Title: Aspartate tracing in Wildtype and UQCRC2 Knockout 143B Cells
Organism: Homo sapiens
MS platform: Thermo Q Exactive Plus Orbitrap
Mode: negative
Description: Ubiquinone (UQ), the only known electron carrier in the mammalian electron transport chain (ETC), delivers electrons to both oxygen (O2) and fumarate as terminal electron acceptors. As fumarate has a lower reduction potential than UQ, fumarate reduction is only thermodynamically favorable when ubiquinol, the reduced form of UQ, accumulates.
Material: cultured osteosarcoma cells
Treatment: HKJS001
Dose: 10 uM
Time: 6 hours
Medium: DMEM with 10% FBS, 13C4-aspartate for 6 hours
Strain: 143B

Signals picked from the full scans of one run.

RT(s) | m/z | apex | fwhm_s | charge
155 | 165.978 | 5.5e4 | 12 | -
155 | 99.019 | 2.5e4 | 23 | -
156 | 117.927 | 3.3e4 | 61 | -
156 | 93.030 | 2.9e4 | 6 | -
156 | 187.106 | 2.8e4 | 63 | -
158 | 105.988 | 7.8e4 | 13 | -
158 | 125.899 | 4.0e4 | 7 | -
158 | 138.055 | 3.7e4 | 26 | -
158 | 88.002 | 3.7e4 | 74 | -
158 | 140.034 | 2.4e4 | 6 | -
158 | 847.589 | 2.4e4 | 7 | -
159 | 90.008 | 2.1e5 | 26 | -
159 | 114.935 | 4.5e4 | 7 | -
159 | 181.991 | 3.3e4 | 18 | -
159 | 157.112 | 2.8e4 | 22 | -
159 | 159.029 | 2.3e4 | 10 | -
161 | 74.023 | 1.2e5 | 6 | -
161 | 220.064 | 4.6e4 | 25 | -
161 | 108.020 | 4.2e4 | 6 | -
161 | 156.110 | 2.6e4 | 19 | -
161 | 875.682 | 2.4e4 | 10 | -
162 | 139.006 | 5.4e4 | 102 | -
162 | 97.064 | 2.6e4 | 12 | -
164 | 115.039 | 2.5e5 | 9 | -
164 | 125.899 | 3.9e4 | 7 | -
164 | 108.020 | 3.7e4 | 6 | -
164 | 111.080 | 2.8e4 | 12 | -
164 | 142.094 | 2.7e4 | 26 | -
164 | 102.063 | 2.6e4 | 26 | -
164 | 186.121 | 2.4e4 | 10 | -
164 | 155.034 | 2.4e4 | 7 | -
164 | 154.094 | 2.3e4 | 7 | -
165 | 121.039 | 2.1e5 | 15 | 1
165 | 157.129 | 6.4e4 | 7 | -
165 | 177.091 | 3.2e4 | 23 | -
165 | 84.950 | 2.4e4 | 32 | -
165 | 113.034 | 2.3e4 | 15 | -
167 | 134.046 | 1.9e5 | 23 | -
167 | 83.024 | 1.8e5 | 12 | -
167 | 132.055 | 1.7e5 | 6 | -
167 | 74.023 | 1.6e5 | 64 | -
167 | 134.035 | 5.8e4 | 12 | -
167 | 148.050 | 5.2e4 | 10 | -
167 | 107.024 | 3.8e4 | 9 | -
167 | 124.050 | 3.7e4 | 10 | -
167 | 183.065 | 2.7e4 | 19 | -
167 | 178.086 | 2.7e4 | 15 | -
167 | 183.966 | 2.3e4 | 9 | -
168 | 98.023 | 1.9e5 | 22 | -
168 | 108.020 | 4.4e4 | 12 | -
168 | 148.042 | 3.6e4 | 16 | -
168 | 204.123 | 3.5e4 | 20 | -
168 | 184.097 | 2.8e4 | 12 | -
168 | 140.034 | 2.6e4 | 9 | -
168 | 96.976 | 2.6e4 | 20 | -
170 | 114.935 | 4.5e4 | 6 | -
170 | 144.065 | 2.9e4 | 22 | -
170 | 164.107 | 2.7e4 | 53 | -
170 | 163.075 | 2.6e4 | 31 | -
170 | 130.991 | 2.3e4 | 34 | -
171 | 152.070 | 4.2e4 | 77 | -
171 | 197.081 | 2.9e4 | 16 | -
171 | 126.091 | 2.8e4 | 48 | -
171 | 181.122 | 2.7e4 | 19 | -
171 | 112.998 | 2.4e4 | 9 | -
171 | 157.058 | 2.3e4 | 38 | -
173 | 116.927 | 2.4e5 | 18 | -
173 | 121.039 | 2.3e5 | 22 | -
173 | 107.035 | 2.2e5 | 6 | -
173 | 132.047 | 1.1e5 | 20 | -
173 | 91.029 | 8.4e4 | 12 | -
173 | 130.040 | 7.0e4 | 6 | -
173 | 118.040 | 6.2e4 | 4 | -
173 | 121.051 | 5.8e4 | 6 | -
173 | 150.066 | 4.4e4 | 10 | -
173 | 107.043 | 4.4e4 | 10 | -
173 | 81.044 | 3.7e4 | 12 | -
173 | 150.055 | 2.9e4 | 50 | -
173 | 154.094 | 2.4e4 | 7 | -
174 | 105.044 | 5.2e4 | 10 | -
174 | 169.133 | 2.5e4 | 26 | -
175 | 134.046 | 1.1e5 | 9 | -
175 | 180.015 | 6.3e4 | 15 | -
175 | 128.070 | 2.3e4 | 31 | -
177 | 132.866 | 8.0e4 | 51 | -
177 | 134.864 | 5.1e4 | 35 | -
177 | 191.107 | 2.8e4 | 64 | -
178 | 123.080 | 4.6e4 | 152 | -
178 | 109.064 | 2.7e4 | 12 | -
178 | 91.039 | 2.3e4 | 16 | -
180 | 107.035 | 2.2e5 | 10 | -
180 | 98.023 | 1.9e5 | 22 | -
180 | 158.081 | 5.1e4 | 60 | -
180 | 118.040 | 4.4e4 | 9 | -
180 | 149.096 | 2.5e4 | 15 | -
181 | 116.927 | 2.2e5 | 12 | -
181 | 114.935 | 4.8e4 | 10 | -
181 | 148.042 | 4.0e4 | 10 | -
181 | 143.914 | 3.4e4 | 50 | -
181 | 133.086 | 3.3e4 | 31 | -
181 | 79.956 | 2.6e4 | 22 | -
183 | 133.990 | 1.2e5 | 109 | -
183 | 188.092 | 6.5e4 | 32 | -
183 | 178.050 | 3.2e4 | 19 | -
183 | 201.149 | 2.7e4 | 23 | -
184 | 83.024 | 1.7e5 | 10 | -
184 | 148.050 | 4.7e4 | 10 | -
184 | 125.034 | 4.3e4 | 22 | -
184 | 105.044 | 4.0e4 | 9 | -
184 | 82.040 | 3.6e4 | 18 | -
184 | 150.066 | 3.3e4 | 9 | -
184 | 195.102 | 2.5e4 | 6 | -
184 | 180.102 | 2.3e4 | 15 | -
186 | 91.021 | 2.4e5 | 12 | -
186 | 101.023 | 2.1e5 | 7 | -
186 | 90.008 | 2.0e5 | 12 | -
187 | 125.899 | 4.7e4 | 9 | -
187 | 251.032 | 2.6e4 | 93 | -
189 | 108.020 | 4.0e4 | 6 | -
189 | 179.055 | 2.3e4 | 19 | -
190 | 116.927 | 2.5e5 | 35 | -
190 | 157.128 | 9.6e4 | 20 | -
190 | 139.039 | 2.9e4 | 28 | -
190 | 197.081 | 2.6e4 | 15 | -
191 | 121.039 | 2.1e5 | 7 | -
191 | 105.044 | 5.1e4 | 4 | -
191 | 148.050 | 4.3e4 | 6 | -
191 | 124.050 | 3.5e4 | 44 | -
191 | 72.008 | 3.1e4 | 77 | -
191 | 96.976 | 3.1e4 | 89 | -
191 | 136.050 | 3.1e4 | 6 | -
191 | 165.077 | 3.0e4 | 16 | -
191 | 105.033 | 3.0e4 | 61 | -
191 | 230.985 | 2.7e4 | 9 | -
193 | 107.035 | 1.7e5 | 6 | -
193 | 132.055 | 1.2e5 | 6 | -
193 | 91.029 | 5.0e4 | 6 | -
193 | 121.051 | 4.3e4 | 6 | -
193 | 117.927 | 3.4e4 | 87 | -
193 | 93.030 | 3.3e4 | 18 | -
193 | 107.043 | 2.8e4 | 15 | -
193 | 166.086 | 2.8e4 | 13 | -
193 | 152.034 | 2.6e4 | 58 | -
194 | 93.000 | 2.8e4 | 16 | -
195 | 354.052 | 8.5e4 | 18 | 1
196 | 149.059 | 3.4e4 | 13 | -
196 | 156.110 | 2.7e4 | 41 | -
197 | 90.008 | 2.0e5 | 12 | -
197 | 80.964 | 1.6e5 | 25 | -
197 | 194.905 | 9.6e4 | 131 | -
197 | 191.107 | 2.3e4 | 12 | -
198 | 454.111 | 5.1e4 | 45 | -
199 | 99.007 | 4.7e4 | 199 | -
199 | 116.034 | 3.8e4 | 101 | -
199 | 126.091 | 3.4e4 | 6 | -
199 | 120.044 | 2.9e4 | 67 | -
199 | 126.018 | 2.6e4 | 10 | -
199 | 197.081 | 2.3e4 | 19 | -
200 | 91.021 | 2.5e5 | 19 | -
200 | 112.984 | 1.3e5 | 32 | -
200 | 164.107 | 2.8e4 | 28 | -
200 | 102.063 | 2.6e4 | 10 | -
200 | 111.080 | 2.5e4 | 63 | -
202 | 176.038 | 1.2e5 | 29 | -
202 | 114.935 | 5.2e4 | 26 | -
202 | 130.040 | 3.4e4 | 6 | -
202 | 186.157 | 3.2e4 | 109 | -
202 | 187.060 | 3.2e4 | 41 | -
202 | 198.149 | 2.5e4 | 7 | -
202 | 146.027 | 2.3e4 | 15 | -
202 | 166.060 | 2.3e4 | 10 | -
203 | 150.066 | 2.9e4 | 6 | -
203 | 84.989 | 2.9e4 | 60 | -
205 | 157.128 | 7.6e4 | 23 | -
205 | 177.091 | 2.8e4 | 19 | -
206 | 101.023 | 2.3e5 | 28 | -
206 | 90.008 | 1.9e5 | 7 | -
206 | 252.087 | 5.1e4 | 29 | -
206 | 125.899 | 3.9e4 | 9 | -
206 | 91.039 | 2.5e4 | 61 | -
206 | 163.075 | 2.4e4 | 10 | -
208 | 157.130 | 7.8e4 | 9 | -
208 | 214.188 | 3.4e4 | 12 | -
208 | 201.149 | 2.3e4 | 12 | -
208 | 283.277 | 2.4e4 | 19 | -
209 | 283.280 | 3.0e4 | 57 | -
209 | 157.134 | 2.8e4 | 6 | -
209 | 207.138 | 2.6e4 | 15 | -
209 | 208.097 | 2.5e4 | 32 | -
209 | 130.991 | 2.4e4 | 10 | -
212 | 187.106 | 3.2e4 | 32 | -
212 | 113.034 | 2.5e4 | 20 | -
213 | 139.075 | 1.4e5 | 13 | -
213 | 218.103 | 1.2e5 | 32 | -
213 | 139.111 | 3.2e4 | 16 | -
213 | 236.096 | 2.9e4 | 33 | -
213 | 209.117 | 2.4e4 | 13 | -
215 | 99.019 | 3.4e4 | 47 | -
215 | 115.002 | 3.2e4 | 68 | -
215 | 179.070 | 3.1e4 | 70 | -
215 | 102.063 | 2.9e4 | 9 | -
215 | 156.138 | 2.6e4 | 18 | -
216 | 107.035 | 1.4e5 | 13 | -
216 | 120.055 | 6.5e4 | 12 | -
216 | 130.040 | 5.1e4 | 7 | -
216 | 125.899 | 5.0e4 | 12 | -
216 | 118.040 | 4.6e4 | 12 | -
216 | 133.051 | 3.6e4 | 6 | -
218 | 167.978 | 7.9e4 | 15 | -
218 | 138.055 | 5.4e4 | 32 | -
218 | 180.991 | 3.4e4 | 66 | -
218 | 93.030 | 3.1e4 | 7 | -
218 | 167.053 | 3.1e4 | 22 | -
218 | 85.998 | 3.0e4 | 45 | -
218 | 157.186 | 2.3e4 | 25 | -
219 | 105.018 | 3.5e4 | 26 | -
219 | 211.169 | 3.5e4 | 224 | -
219 | 77.968 | 2.5e4 | 9 | -
219 | 193.086 | 2.5e4 | 7 | -
221 | 164.107 | 2.6e4 | 6 | -
221 | 79.956 | 2.4e4 | 19 | -
221 | 125.034 | 2.3e4 | 12 | -
222 | 115.039 | 2.0e5 | 10 | -
222 | 126.055 | 4.1e4 | 83 | -
222 | 191.107 | 2.4e4 | 22 | -
224 | 157.115 | 7.2e4 | 19 | -
224 | 165.091 | 2.8e4 | 41 | -
224 | 345.126 | 2.4e4 | 13 | -
224 | 198.149 | 2.4e4 | 13 | -
225 | 350.017 | 2.4e4 | 19 | -
226 | 150.055 | 2.7e5 | 20 | 1
226 | 137.034 | 7.0e4 | 32 | -
226 | 186.084 | 2.7e4 | 26 | -
226 | 116.933 | 2.6e4 | 22 | -
226 | 178.902 | 2.3e4 | 7 | -
228 | 87.044 | 2.4e5 | 167 | -
228 | 135.986 | 3.1e4 | 16 | -
228 | 142.094 | 3.0e4 | 48 | -
228 | 99.080 | 2.9e4 | 55 | -
228 | 157.187 | 2.4e4 | 9 | -
228 | 672.614 | 4.7e4 | 113 | -
229 | 116.927 | 2.3e5 | 17 | -
229 | 191.082 | 7.0e4 | 32 | -
229 | 108.020 | 4.1e4 | 7 | -
229 | 126.018 | 2.5e4 | 6 | -
229 | 93.000 | 2.4e4 | 20 | -
231 | 85.028 | 2.4e5 | 29 | -
231 | 101.023 | 2.2e5 | 10 | -
231 | 90.008 | 2.0e5 | 13 | -
231 | 114.935 | 5.6e4 | 9 | -
231 | 108.044 | 3.9e4 | 102 | -
231 | 122.060 | 3.8e4 | 28 | -
231 | 79.956 | 2.8e4 | 15 | -
231 | 131.089 | 2.7e4 | 47 | -
231 | 188.100 | 2.4e4 | 10 | -
232 | 80.964 | 2.0e5 | 41 | -
232 | 157.129 | 8.8e4 | 19 | -
232 | 148.050 | 4.3e4 | 13 | -
232 | 82.040 | 3.1e4 | 51 | -
232 | 107.043 | 2.9e4 | 9 | -
232 | 133.051 | 2.9e4 | 9 | -
234 | 89.023 | 2.3e5 | 6 | -
234 | 108.020 | 3.9e4 | 4 | -
234 | 88.002 | 3.1e4 | 50 | -
234 | 157.058 | 2.6e4 | 22 | -
234 | 198.113 | 2.4e4 | 7 | -
234 | 177.091 | 2.4e4 | 12 | -
234 | 164.107 | 2.3e4 | 10 | -
234 | 213.043 | 2.3e4 | 6 | -
234 | 283.280 | 2.8e4 | 23 | -
235 | 125.899 | 4.2e4 | 15 | -
235 | 97.064 | 2.7e4 | 88 | -
237 | 157.115 | 8.0e4 | 9 | -
237 | 99.019 | 3.0e4 | 26 | -
237 | 172.097 | 2.9e4 | 48 | -
237 | 107.024 | 2.7e4 | 9 | -
237 | 124.050 | 2.7e4 | 7 | -
237 | 118.040 | 2.3e4 | 19 | -
238 | 152.001 | 8.5e4 | 13 | -
238 | 119.034 | 3.3e4 | 61 | -
238 | 154.050 | 2.5e4 | 13 | -
240 | 153.054 | 3.8e4 | 48 | -
240 | 184.097 | 3.4e4 | 74 | -
240 | 139.111 | 2.5e4 | 23 | -
240 | 258.920 | 3.3e4 | 77 | -
241 | 114.935 | 4.4e4 | 10 | -
241 | 178.902 | 3.2e4 | 20 | -
241 | 178.086 | 2.8e4 | 32 | -
243 | 165.018 | 3.8e4 | 182 | -
243 | 79.956 | 2.5e4 | 12 | -
244 | 116.927 | 2.3e5 | 9 | -
244 | 195.102 | 2.6e4 | 12 | -
245 | 145.013 | 6.7e4 | 18 | -
245 | 127.002 | 3.1e4 | 10 | -
245 | 179.055 | 2.4e4 | 25 | -
247 | 125.899 | 4.5e4 | 9 | -
247 | 108.020 | 3.9e4 | 13 | -
247 | 93.030 | 3.6e4 | 34 | -
247 | 162.022 | 3.2e4 | 19 | -
247 | 111.080 | 2.5e4 | 20 | -
248 | 146.965 | 5.0e4 | 125 | -
248 | 355.097 | 4.7e4 | 32 | -
248 | 198.953 | 3.5e4 | 82 | -
248 | 164.107 | 3.1e4 | 17 | -
248 | 121.064 | 2.8e4 | 6 | -
248 | 272.125 | 2.7e4 | 27 | -
249 | 252.087 | 4.5e4 | 18 | -
250 | 154.946 | 4.1e4 | 35 | -
250 | 156.138 | 3.3e4 | 31 | -
250 | 139.039 | 2.7e4 | 35 | -
251 | 76.969 | 2.6e5 | 71 | -
251 | 192.032 | 1.5e5 | 18 | -
251 | 134.046 | 9.5e4 | 33 | -
251 | 206.046 | 8.3e4 | 102 | -
251 | 157.115 | 6.7e4 | 4 | -
251 | 136.990 | 6.1e4 | 16 | -
251 | 172.957 | 5.9e4 | 82 | -
251 | 187.107 | 3.3e4 | 52 | -
251 | 142.094 | 2.4e4 | 10 | -
253 | 220.100 | 1.5e5 | 17 | -
253 | 377.142 | 5.4e4 | 102 | -
253 | 125.899 | 4.4e4 | 6 | -
253 | 120.044 | 3.6e4 | 25 | -
253 | 237.871 | 2.5e4 | 29 | -
254 | 89.023 | 2.4e5 | 6 | -
254 | 186.084 | 2.6e4 | 9 | -
254 | 150.066 | 2.5e4 | 10 | -
254 | 198.149 | 2.4e4 | 7 | -
254 | 177.091 | 2.3e4 | 17 | -
256 | 139.006 | 5.1e4 | 15 | -
256 | 99.924 | 2.9e4 | 35 | -
256 | 79.956 | 2.6e4 | 10 | -
257 | 125.898 | 3.7e4 | 7 | -
257 | 138.055 | 2.8e4 | 13 | -
260 | 91.021 | 2.7e5 | 62 | -
260 | 121.039 | 2.6e5 | 44 | -
260 | 132.055 | 1.9e5 | 15 | -
260 | 91.029 | 9.8e4 | 6 | -
260 | 157.116 | 7.9e4 | 13 | -
260 | 120.055 | 7.5e4 | 15 | -
260 | 201.087 | 6.8e4 | 22 | -
260 | 105.044 | 6.7e4 | 4 | -
260 | 148.050 | 6.1e4 | 4 | -
260 | 118.040 | 6.0e4 | 6 | -
260 | 134.035 | 5.8e4 | 4 | -
260 | 92.024 | 5.6e4 | 25 | -
260 | 124.050 | 4.1e4 | 7 | -
260 | 278.041 | 3.3e4 | 29 | -
260 | 105.018 | 3.2e4 | 38 | -
260 | 187.060 | 2.7e4 | 16 | -
260 | 150.091 | 2.6e4 | 13 | -
260 | 207.138 | 2.6e4 | 51 | -
260 | 126.018 | 2.5e4 | 9 | -
261 | 236.059 | 5.6e4 | 19 | -
261 | 134.864 | 3.3e4 | 61 | -
261 | 112.998 | 2.6e4 | 22 | -
261 | 113.034 | 2.3e4 | 15 | -
263 | 99.080 | 3.0e4 | 23 | -
264 | 76.969 | 2.4e5 | 10 | -
264 | 114.935 | 4.8e4 | 12 | -
264 | 108.020 | 3.9e4 | 7 | -
264 | 74.992 | 2.6e4 | 26 | -
264 | 201.148 | 2.4e4 | 10 | -
266 | 130.094 | 1.6e5 | 13 | -
266 | 157.116 | 7.4e4 | 17 | -
266 | 429.128 | 3.7e4 | 32 | -
266 | 156.138 | 3.2e4 | 67 | -
266 | 99.019 | 2.7e4 | 19 | -
266 | 149.059 | 2.5e4 | 10 | -
267 | 104.016 | 7.8e4 | 16 | -
267 | 160.060 | 2.7e4 | 7 | -
267 | 165.091 | 2.5e4 | 7 | -
269 | 87.007 | 1.7e5 | 49 | -
269 | 138.018 | 6.1e4 | 4 | -
269 | 108.020 | 3.9e4 | 9 | -
269 | 84.950 | 2.4e4 | 29 | -
269 | 128.070 | 2.3e4 | 13 | -
269 | 407.146 | 7.9e4 | 33 | -
269 | 240.072 | 3.7e4 | 23 | -
269 | 323.079 | 2.9e4 | 28 | -
270 | 481.178 | 5.9e4 | 19 | -
270 | 180.991 | 2.4e4 | 6 | -
272 | 218.087 | 9.9e4 | 7 | -
272 | 321.080 | 7.4e4 | 30 | -
272 | 148.050 | 4.5e4 | 6 | -
272 | 134.035 | 4.2e4 | 16 | -
272 | 99.080 | 3.0e4 | 33 | -
272 | 255.214 | 2.7e4 | 131 | -
272 | 156.110 | 2.4e4 | 26 | -
272 | 255.254 | 2.4e4 | 6 | -
272 | 197.081 | 2.3e4 | 25 | -
272 | 530.279 | 3.3e4 | 29 | 1
272 | 489.163 | 2.9e4 | 23 | -
273 | 322.076 | 2.3e5 | 32 | -
273 | 400.054 | 8.5e4 | 30 | -
273 | 262.067 | 7.0e4 | 30 | -
273 | 256.058 | 6.9e4 | 27 | -
273 | 446.203 | 6.8e4 | 16 | 1
273 | 218.068 | 6.1e4 | 10 | -
273 | 105.044 | 4.7e4 | 16 | -
